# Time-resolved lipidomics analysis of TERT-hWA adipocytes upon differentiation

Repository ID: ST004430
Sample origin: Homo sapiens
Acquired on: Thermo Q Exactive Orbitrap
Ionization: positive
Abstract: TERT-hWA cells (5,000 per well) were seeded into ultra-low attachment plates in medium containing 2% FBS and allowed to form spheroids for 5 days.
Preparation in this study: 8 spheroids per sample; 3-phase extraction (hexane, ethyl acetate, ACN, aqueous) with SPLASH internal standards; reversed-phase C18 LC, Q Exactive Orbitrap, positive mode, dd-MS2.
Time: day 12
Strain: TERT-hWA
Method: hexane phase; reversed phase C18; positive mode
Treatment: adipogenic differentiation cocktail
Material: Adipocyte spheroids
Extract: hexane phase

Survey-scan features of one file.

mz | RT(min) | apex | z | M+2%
269.075 | 5.11 | 3.6e4 | - | -
434.326 | 5.11 | 3.5e4 | - | -
323.190 | 5.11 | 3.2e4 | - | -
261.110 | 5.11 | 3.2e4 | - | -
911.529 | 5.11 | 3.1e4 | - | -
684.804 | 5.11 | 2.9e4 | - | -
573.851 | 5.11 | 2.9e4 | - | -
429.844 | 5.11 | 2.7e4 | - | -
357.283 | 5.11 | 2.6e4 | - | -
317.305 | 5.16 | 4.2e5 | 1 | -
362.363 | 5.16 | 2.7e5 | 1 | -
411.290 | 5.16 | 2.4e5 | - | -
421.274 | 5.16 | 1.7e5 | - | -
451.282 | 5.16 | 1.3e5 | - | -
339.287 | 5.16 | 8.1e4 | - | -
359.254 | 5.16 | 5.6e4 | - | -
444.323 | 5.16 | 4.2e4 | - | -
365.267 | 5.16 | 4.1e4 | - | -
298.311 | 5.16 | 4.0e4 | - | -
346.223 | 5.16 | 3.0e4 | - | -
251.000 | 5.16 | 2.3e4 | - | -
255.059 | 5.20 | 1.7e5 | - | -
612.505 | 5.20 | 6.0e4 | - | -
426.842 | 5.20 | 6.0e4 | - | -
659.482 | 5.20 | 5.4e4 | 2 | -
307.857 | 5.20 | 4.7e4 | - | -
681.495 | 5.20 | 4.4e4 | 2 | -
331.203 | 5.20 | 4.1e4 | - | -
760.823 | 5.20 | 3.4e4 | - | -
906.573 | 5.20 | 3.4e4 | - | -
604.791 | 5.20 | 3.3e4 | - | -
492.885 | 5.20 | 3.2e4 | - | -
285.335 | 5.20 | 2.6e4 | - | -
552.789 | 5.20 | 2.4e4 | - | -
572.432 | 5.25 | 2.2e5 | - | -
527.374 | 5.25 | 2.2e5 | - | -
488.873 | 5.25 | 1.7e5 | - | -
402.358 | 5.25 | 1.2e5 | 1 | -
656.227 | 5.25 | 9.7e4 | 1 | 42
637.469 | 5.25 | 6.4e4 | 2 | -
379.917 | 5.25 | 6.1e4 | - | -
436.871 | 5.25 | 5.6e4 | - | -
357.300 | 5.25 | 5.0e4 | - | -
379.283 | 5.25 | 4.9e4 | - | -
505.390 | 5.25 | 4.4e4 | - | -
616.816 | 5.25 | 4.0e4 | - | -
399.266 | 5.25 | 3.3e4 | - | -
563.822 | 5.25 | 2.6e4 | - | -
624.848 | 5.29 | 8.7e4 | - | -
568.479 | 5.29 | 6.2e4 | - | -
536.803 | 5.29 | 4.9e4 | - | -
538.800 | 5.29 | 4.5e4 | - | -
314.196 | 5.29 | 4.3e4 | - | -
412.416 | 5.29 | 3.7e4 | - | -
288.181 | 5.29 | 3.7e4 | - | -
504.859 | 5.29 | 3.5e4 | - | -
384.208 | 5.29 | 2.4e4 | - | -
444.348 | 5.33 | 2.8e5 | - | -
409.272 | 5.33 | 1.0e5 | - | -
593.443 | 5.33 | 7.7e4 | 2 | -
615.456 | 5.33 | 6.9e4 | - | -
369.888 | 5.33 | 6.0e4 | - | -
505.863 | 5.33 | 4.8e4 | - | -
328.082 | 5.33 | 4.4e4 | - | -
301.901 | 5.33 | 4.3e4 | - | -
362.327 | 5.33 | 4.1e4 | - | -
373.322 | 5.33 | 3.9e4 | - | -
427.847 | 5.33 | 3.7e4 | - | -
515.892 | 5.33 | 3.5e4 | - | -
606.416 | 5.38 | 3.9e5 | - | -
611.371 | 5.38 | 3.3e5 | - | -
399.290 | 5.38 | 2.9e5 | - | -
310.311 | 5.38 | 2.0e5 | - | -
437.875 | 5.38 | 6.8e4 | - | -
420.369 | 5.38 | 6.1e4 | - | -
329.353 | 5.38 | 6.0e4 | - | -
490.870 | 5.38 | 5.9e4 | - | -
406.352 | 5.38 | 5.3e4 | - | -
410.275 | 5.38 | 5.0e4 | - | -
276.879 | 5.38 | 5.0e4 | - | -
549.919 | 5.38 | 4.4e4 | - | -
494.830 | 5.38 | 4.0e4 | - | -
462.147 | 5.38 | 3.8e4 | - | -
359.859 | 5.38 | 3.6e4 | - | -
262.253 | 5.38 | 3.5e4 | - | -
606.788 | 5.38 | 3.4e4 | - | -
464.394 | 5.38 | 3.3e4 | - | -
702.864 | 5.38 | 3.0e4 | - | -
284.910 | 5.43 | 1.4e5 | - | -
413.305 | 5.43 | 8.5e4 | - | -
524.452 | 5.43 | 7.4e4 | - | -
399.230 | 5.43 | 6.5e4 | - | -
571.430 | 5.43 | 6.5e4 | 2 | -
548.829 | 5.43 | 6.4e4 | - | -
468.815 | 5.43 | 6.1e4 | - | -
518.376 | 5.43 | 5.2e4 | - | -
312.326 | 5.43 | 5.1e4 | - | -
284.961 | 5.43 | 5.0e4 | - | -
286.958 | 5.43 | 4.6e4 | - | -
659.450 | 5.43 | 4.0e4 | - | -
444.405 | 5.43 | 3.6e4 | - | -
375.347 | 5.52 | 1.6e5 | - | -
562.366 | 5.56 | 3.8e5 | 1 | -
826.620 | 5.56 | 3.6e5 | - | -
392.373 | 5.56 | 3.6e5 | - | -
478.336 | 5.56 | 3.2e5 | - | -
527.434 | 5.56 | 2.7e5 | - | -
552.353 | 5.60 | 2.6e5 | - | -
871.562 | 5.60 | 2.5e5 | 1 | -
300.896 | 5.60 | 1.8e5 | - | -
549.417 | 5.60 | 1.5e5 | - | -
304.895 | 5.60 | 1.5e5 | - | -
290.867 | 5.65 | 1.4e5 | - | -
256.264 | 5.65 | 1.2e5 | - | -
420.368 | 5.69 | 1.0e5 | - | -
444.405 | 5.74 | 4.2e5 | - | -
472.436 | 5.74 | 4.0e5 | - | -
458.420 | 5.74 | 2.7e5 | - | -
301.237 | 5.74 | 2.3e5 | - | -
430.390 | 5.74 | 2.2e5 | - | -
299.258 | 5.74 | 4.9e4 | - | -
550.390 | 5.78 | 3.2e5 | - | -
817.559 | 5.78 | 2.2e5 | 1 | -
426.842 | 5.78 | 8.0e4 | - | -
448.291 | 5.78 | 8.0e4 | - | -
567.322 | 5.83 | 1.5e5 | 1 | -
334.332 | 5.83 | 8.6e4 | - | -
479.179 | 5.83 | 7.5e4 | - | -
413.304 | 5.83 | 5.1e4 | - | -
1110.688 | 5.83 | 4.7e4 | - | -
480.176 | 5.83 | 4.2e4 | - | -
468.309 | 5.83 | 3.9e4 | - | -
443.256 | 5.87 | 2.6e5 | 1 | -
490.345 | 5.87 | 1.3e5 | - | -
406.329 | 5.87 | 5.0e4 | - | -
513.419 | 5.87 | 4.3e4 | - | -
368.235 | 5.92 | 3.5e5 | 1 | -
328.321 | 5.92 | 5.5e4 | - | -
504.861 | 5.92 | 5.0e4 | - | -
415.186 | 5.92 | 4.7e4 | - | -
538.145 | 5.96 | 1.6e5 | 1 | 41
462.358 | 5.96 | 1.2e5 | - | -
280.212 | 5.96 | 6.4e4 | - | -
429.405 | 5.96 | 4.5e4 | - | -
330.301 | 5.96 | 3.4e4 | - | -
417.301 | 6.01 | 1.0e5 | - | -
955.571 | 6.01 | 9.7e4 | - | -
288.922 | 6.01 | 9.6e4 | - | -
358.854 | 6.01 | 9.4e4 | - | -
348.347 | 6.01 | 8.6e4 | - | -
276.119 | 6.01 | 5.7e4 | - | -
439.282 | 6.01 | 5.6e4 | - | -
252.217 | 6.01 | 5.2e4 | - | -
306.852 | 6.01 | 4.8e4 | - | -
318.191 | 6.01 | 3.8e4 | - | -
497.259 | 6.05 | 2.5e5 | 1 | -
478.179 | 6.05 | 1.8e5 | - | -
522.312 | 6.05 | 9.3e4 | 1 | -
284.186 | 6.05 | 4.3e4 | - | -
284.870 | 6.05 | 4.2e4 | - | -
309.204 | 6.05 | 4.1e4 | - | -
482.856 | 6.05 | 3.7e4 | - | -
587.368 | 6.05 | 3.6e4 | - | -
414.869 | 6.05 | 3.6e4 | - | -
484.801 | 6.05 | 2.8e4 | - | -
519.360 | 6.10 | 2.2e5 | - | -
518.376 | 6.10 | 9.9e4 | - | -
364.358 | 6.10 | 9.8e4 | - | -
730.246 | 6.10 | 7.3e4 | 1 | -
990.667 | 6.10 | 6.7e4 | - | -
575.392 | 6.10 | 5.6e4 | - | -
592.404 | 6.10 | 4.4e4 | - | -
412.415 | 6.10 | 3.3e4 | - | -
560.423 | 6.14 | 3.1e5 | 1 | -
983.565 | 6.14 | 2.1e5 | 1 | 32
962.635 | 6.14 | 1.9e5 | 1 | -
546.408 | 6.14 | 1.7e5 | 1 | -
532.392 | 6.14 | 1.4e5 | - | -
967.591 | 6.14 | 1.3e5 | 1 | -
296.244 | 6.14 | 7.5e4 | - | -
348.825 | 6.14 | 4.8e4 | - | -
288.217 | 6.14 | 4.5e4 | - | -
492.884 | 6.14 | 4.0e4 | - | -
504.322 | 6.14 | 3.9e4 | - | -
818.781 | 6.14 | 3.2e4 | - | -
381.319 | 6.14 | 2.7e4 | - | -
293.175 | 6.18 | 1.5e5 | - | -
280.838 | 6.18 | 7.3e4 | - | -
811.606 | 6.18 | 7.0e4 | - | -
373.140 | 6.18 | 4.6e4 | - | -
826.619 | 6.18 | 4.5e4 | - | -
259.206 | 6.18 | 3.9e4 | - | -
256.851 | 6.18 | 3.8e4 | - | -
356.353 | 6.18 | 3.6e4 | - | -
429.844 | 6.18 | 3.4e4 | - | -
434.384 | 6.18 | 2.9e4 | - | -
899.593 | 6.23 | 1.2e5 | 1 | -
400.828 | 6.23 | 8.9e4 | - | -
278.894 | 6.23 | 4.8e4 | - | -
430.841 | 6.23 | 4.5e4 | - | -
